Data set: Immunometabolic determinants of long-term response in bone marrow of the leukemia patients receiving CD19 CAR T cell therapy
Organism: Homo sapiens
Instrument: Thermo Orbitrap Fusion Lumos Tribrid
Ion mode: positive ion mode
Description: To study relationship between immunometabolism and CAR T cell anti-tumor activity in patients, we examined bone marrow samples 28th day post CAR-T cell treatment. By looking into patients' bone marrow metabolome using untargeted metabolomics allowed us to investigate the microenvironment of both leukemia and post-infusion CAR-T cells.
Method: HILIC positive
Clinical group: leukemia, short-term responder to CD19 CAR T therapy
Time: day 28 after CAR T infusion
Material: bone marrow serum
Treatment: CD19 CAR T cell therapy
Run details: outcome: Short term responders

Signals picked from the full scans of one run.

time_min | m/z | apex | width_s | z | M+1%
10.04 | 556.9649 | 2.5e5 | 14 | - | -
10.04 | 399.9882 | 2.0e5 | 7 | - | -
10.04 | 516.9502 | 1.7e5 | 8 | - | -
10.06 | 416.9872 | 1.8e5 | 8 | - | -
10.07 | 237.9789 | 4.3e5 | 44 | - | -
10.07 | 112.9784 | 2.0e6 | 10 | - | -
10.07 | 140.0085 | 8.3e5 | 3 | - | -
10.07 | 181.0360 | 4.4e5 | 11 | - | -
10.07 | 354.9406 | 3.1e5 | 33 | - | -
10.07 | 276.0330 | 1.8e5 | 35 | - | -
10.10 | 177.9578 | 3.6e5 | 37 | - | -
10.12 | 140.0072 | 1.0e6 | 7 | - | -
10.12 | 295.0278 | 2.7e5 | 40 | - | -
10.12 | 274.9374 | 2.4e5 | 30 | - | -
10.12 | 312.9668 | 1.9e5 | 17 | - | -
10.16 | 90.5259 | 1.3e6 | 3 | - | -
10.16 | 139.9951 | 6.3e5 | 3 | - | -
10.16 | 183.0245 | 4.6e5 | 19 | - | -
10.16 | 292.9860 | 3.7e5 | 13 | - | -
10.16 | 116.0019 | 2.6e5 | 19 | - | -
10.16 | 374.0009 | 2.2e5 | 24 | - | -
10.17 | 218.0337 | 1.6e6 | 22 | - | -
10.17 | 219.0177 | 5.6e5 | 21 | - | -
10.17 | 435.4670 | 5.0e5 | 8 | 2 | 30
10.17 | 474.9748 | 4.7e5 | 9 | - | -
10.17 | 334.9964 | 2.8e5 | 14 | - | -
10.17 | 444.4723 | 2.7e5 | 7 | - | -
10.17 | 493.9485 | 2.6e5 | 3 | 2 | 65
10.17 | 358.0121 | 1.8e5 | 8 | - | -
10.18 | 376.9857 | 7.2e5 | 6 | - | -
10.18 | 182.0255 | 4.2e5 | 13 | - | -
10.18 | 306.9966 | 3.8e5 | 6 | - | -
10.18 | 178.2875 | 3.4e5 | 9 | - | -
10.18 | 430.9262 | 2.5e5 | 20 | - | -
10.18 | 241.0498 | 2.3e5 | 14 | - | -
10.18 | 278.9681 | 2.3e5 | 12 | - | -
10.18 | 459.9732 | 1.8e5 | 7 | - | -
10.18 | 372.9431 | 1.7e5 | 21 | - | -
10.19 | 572.9426 | 2.0e6 | 8 | 1 | 13
10.19 | 455.9803 | 2.0e6 | 12 | 1 | 17
10.19 | 154.0050 | 2.0e6 | 21 | 1 | 6
10.19 | 432.9643 | 1.6e6 | 9 | 1 | 8
10.19 | 185.0214 | 1.2e6 | 22 | 1 | 8
10.19 | 365.4777 | 1.2e6 | 6 | 2 | 28
10.19 | 356.4724 | 1.2e6 | 6 | - | -
10.19 | 496.9567 | 1.2e6 | 21 | 1 | 25
10.19 | 116.9859 | 1.1e6 | 11 | - | -
10.19 | 260.9575 | 7.8e5 | 14 | - | -
10.19 | 418.9467 | 6.0e5 | 10 | - | -
10.19 | 162.0054 | 4.8e5 | 21 | - | -
10.19 | 100.0288 | 4.3e5 | 9 | - | -
10.19 | 140.9988 | 4.2e5 | 19 | - | -
10.19 | 178.2898 | 3.5e5 | 3 | - | -
10.19 | 99.5312 | 3.4e5 | 7 | - | -
10.19 | 316.9968 | 3.4e5 | 16 | - | -
10.19 | 130.9890 | 2.1e5 | 18 | - | -
10.19 | 249.0647 | 2.0e5 | 9 | - | -
10.19 | 328.0018 | 2.0e5 | 18 | - | -
10.19 | 730.9312 | 1.9e5 | 8 | - | -
10.19 | 177.0184 | 1.8e5 | 13 | - | -
10.19 | 102.9682 | 1.7e5 | 21 | - | -
10.20 | 90.5259 | 1.8e6 | 2 | - | -
10.20 | 301.9841 | 1.7e6 | 17 | 1 | 9
10.20 | 374.9388 | 1.3e6 | 23 | 1 | 10
10.20 | 316.9858 | 1.3e6 | 19 | - | -
10.20 | 177.0072 | 1.1e6 | 22 | - | -
10.20 | 81.5206 | 9.6e5 | 8 | - | -
10.20 | 159.0077 | 8.8e5 | 20 | 1 | 20
10.20 | 313.9637 | 8.7e5 | 26 | 1 | 11
10.20 | 176.0232 | 5.7e5 | 19 | - | -
10.20 | 204.0159 | 5.2e5 | 18 | - | -
10.20 | 102.0339 | 4.5e5 | 8 | - | -
10.20 | 392.9496 | 3.2e5 | 17 | - | -
10.20 | 415.4596 | 2.6e5 | 10 | - | -
10.20 | 91.0235 | 2.5e5 | 9 | - | -
10.20 | 319.9947 | 2.1e5 | 10 | - | -
10.20 | 295.4889 | 2.0e5 | 6 | - | -
10.20 | 305.9811 | 2.0e5 | 8 | - | -
10.20 | 367.4745 | 1.7e5 | 4 | - | -
10.21 | 286.4833 | 7.1e5 | 6 | - | -
10.21 | 335.9470 | 6.7e5 | 28 | - | -
10.21 | 532.9277 | 6.3e5 | 17 | - | -
10.21 | 317.9593 | 3.8e5 | 29 | - | -
10.21 | 277.4778 | 2.5e5 | 10 | - | -
10.21 | 147.9919 | 2.4e5 | 18 | - | -
10.21 | 290.9478 | 2.0e5 | 17 | - | -
10.21 | 423.9595 | 1.8e5 | 6 | 2 | 61
10.22 | 116.9859 | 1.0e6 | 10 | - | -
10.22 | 272.9370 | 4.5e5 | 28 | - | -
10.22 | 181.0204 | 3.9e5 | 11 | - | -
10.22 | 71.9519 | 2.5e5 | 22 | - | -
10.22 | 345.4700 | 1.9e5 | 4 | - | -
10.23 | 356.9779 | 6.0e5 | 22 | - | -
10.23 | 255.9807 | 3.4e5 | 28 | - | -
10.23 | 342.9605 | 3.2e5 | 26 | - | -
10.23 | 444.9650 | 2.1e5 | 3 | - | -
10.25 | 126.1365 | 1.1e6 | 11 | - | -
10.25 | 291.9642 | 2.0e5 | 26 | - | -
10.25 | 291.0027 | 1.9e5 | 40 | - | -
10.26 | 222.0052 | 5.6e5 | 34 | - | -
10.27 | 268.9987 | 2.9e5 | 3 | - | -
10.29 | 339.9711 | 5.6e5 | 26 | - | -
10.29 | 294.9205 | 2.2e5 | 23 | - | -
10.30 | 139.9963 | 4.9e5 | 7 | - | -
10.31 | 112.9784 | 1.6e6 | 6 | - | -
10.32 | 181.9818 | 2.6e5 | 35 | - | -
10.33 | 178.2896 | 2.7e5 | 8 | - | -
10.35 | 198.9891 | 6.2e5 | 36 | - | -
10.37 | 420.9709 | 6.1e5 | 32 | - | -
10.37 | 356.9404 | 2.3e5 | 29 | - | -
10.38 | 80.1310 | 7.4e5 | 20 | - | -
10.38 | 456.9419 | 4.1e5 | 27 | 1 | 15
10.40 | 181.0326 | 2.2e5 | 7 | - | -
10.41 | 140.0095 | 3.5e5 | 5 | - | -
10.41 | 140.0110 | 2.2e5 | 2 | - | -
10.42 | 126.0913 | 3.4e5 | 70 | - | -
10.43 | 195.9683 | 1.8e5 | 17 | - | -
10.45 | 262.9817 | 1.5e6 | 91 | 1 | 7
10.47 | 124.0243 | 4.5e5 | 9 | - | -
10.50 | 125.1073 | 5.5e5 | 2 | - | -
10.53 | 218.9344 | 2.5e5 | 74 | - | -
10.54 | 112.9784 | 4.8e5 | 25 | - | -
10.55 | 125.1073 | 5.8e5 | 3 | - | -
10.59 | 125.1073 | 5.9e5 | 2 | - | -
10.62 | 126.1365 | 1.0e6 | 11 | - | -
10.62 | 139.9882 | 5.9e5 | 44 | - | -
10.63 | 80.1310 | 6.8e5 | 15 | - | -
10.69 | 125.1073 | 5.7e5 | 4 | - | -
10.72 | 198.9513 | 1.9e5 | 75 | - | -
10.73 | 139.9881 | 5.5e5 | 5 | - | -
10.75 | 125.1073 | 6.2e5 | 2 | - | -
10.75 | 140.0075 | 2.1e5 | 6 | - | -
10.76 | 126.1365 | 9.8e5 | 3 | - | -
10.79 | 97.9913 | 7.7e5 | 3 | - | -
10.79 | 125.1074 | 6.0e5 | 4 | - | -
10.80 | 126.1365 | 9.5e5 | 2 | - | -
10.82 | 74.0964 | 5.9e5 | 35 | - | -
10.82 | 149.0234 | 1.9e5 | 109 | - | -
10.83 | 80.1310 | 6.8e5 | 2 | - | -
10.85 | 125.1074 | 6.4e5 | 7 | - | -
10.86 | 139.9881 | 5.8e5 | 12 | - | -
10.87 | 280.9543 | 2.7e5 | 78 | - | -
10.88 | 126.0914 | 3.5e5 | 19 | - | -
10.89 | 97.9913 | 8.5e5 | 6 | - | -
10.91 | 126.1365 | 1.0e6 | 8 | - | -
10.91 | 140.0067 | 2.2e5 | 7 | - | -
10.92 | 104.9923 | 6.2e5 | 47 | - | -
10.95 | 97.9913 | 8.7e5 | 3 | - | -
10.98 | 126.1365 | 9.5e5 | 5 | - | -
10.98 | 391.2845 | 2.5e5 | 141 | - | -
11.02 | 125.1073 | 7.1e5 | 8 | - | -
11.03 | 112.9784 | 3.8e5 | 35 | - | -
11.05 | 126.1365 | 9.7e5 | 4 | - | -
11.05 | 97.9913 | 8.9e5 | 8 | - | -
11.05 | 139.9881 | 5.5e5 | 9 | - | -
11.05 | 126.0914 | 3.6e5 | 6 | - | -
11.09 | 140.0069 | 2.1e5 | 8 | - | -
11.10 | 125.1074 | 5.9e5 | 2 | - | -
11.11 | 118.0863 | 3.5e5 | 12 | - | -
11.12 | 97.9913 | 8.5e5 | 7 | - | -
11.13 | 125.1073 | 5.9e5 | 4 | - | -
11.15 | 126.1365 | 1.0e6 | 12 | - | -
11.17 | 139.9881 | 5.3e5 | 5 | - | -
11.18 | 126.0914 | 3.8e5 | 5 | - | -
11.19 | 106.0863 | 3.2e5 | 17 | - | -
11.19 | 344.9847 | 2.7e5 | 78 | - | -
11.19 | 140.0078 | 2.0e5 | 15 | - | -
11.23 | 139.9881 | 5.6e5 | 3 | - | -
11.23 | 140.0080 | 2.0e5 | 15 | - | -
11.26 | 245.0997 | 3.6e5 | 70 | - | -
11.28 | 139.9881 | 5.7e5 | 5 | - | -
11.29 | 80.1310 | 6.5e5 | 8 | - | -
11.30 | 125.1074 | 7.1e5 | 9 | - | -
11.30 | 126.0914 | 4.0e5 | 16 | - | -
11.30 | 201.0734 | 2.2e5 | 69 | - | -
11.30 | 215.0891 | 1.8e5 | 48 | - | -
11.31 | 199.9990 | 2.0e5 | 55 | - | -
11.35 | 175.9853 | 2.4e5 | 98 | - | -
11.37 | 151.0966 | 1.8e6 | 79 | - | -
11.37 | 118.0863 | 3.7e5 | 58 | - | -
11.40 | 133.0859 | 2.3e5 | 118 | - | -
11.41 | 218.1082 | 2.0e5 | 57 | - | -
11.42 | 173.0785 | 2.0e6 | 95 | - | -
11.42 | 125.1074 | 7.2e5 | 7 | - | -
11.43 | 309.9923 | 2.0e5 | 87 | - | -
11.44 | 141.0052 | 5.6e5 | 2 | - | -
11.44 | 173.9849 | 3.2e5 | 109 | - | -
11.45 | 197.0009 | 1.3e6 | 124 | - | -
11.45 | 123.0553 | 1.7e5 | 118 | - | -
11.47 | 126.1365 | 9.6e5 | 14 | - | -
11.47 | 141.0052 | 5.3e5 | 23 | - | -
11.49 | 371.3156 | 2.5e5 | 168 | - | -
11.51 | 125.1073 | 6.8e5 | 5 | - | -
11.51 | 126.0913 | 3.8e5 | 9 | - | -
11.51 | 106.0862 | 3.6e5 | 102 | - | -
11.51 | 153.9790 | 1.8e5 | 90 | - | -
11.54 | 186.9954 | 2.9e5 | 100 | - | -
11.55 | 126.1364 | 1.0e6 | 2 | - | -
11.55 | 125.1073 | 6.3e5 | 3 | - | -
11.56 | 151.0965 | 2.0e6 | 48 | - | -
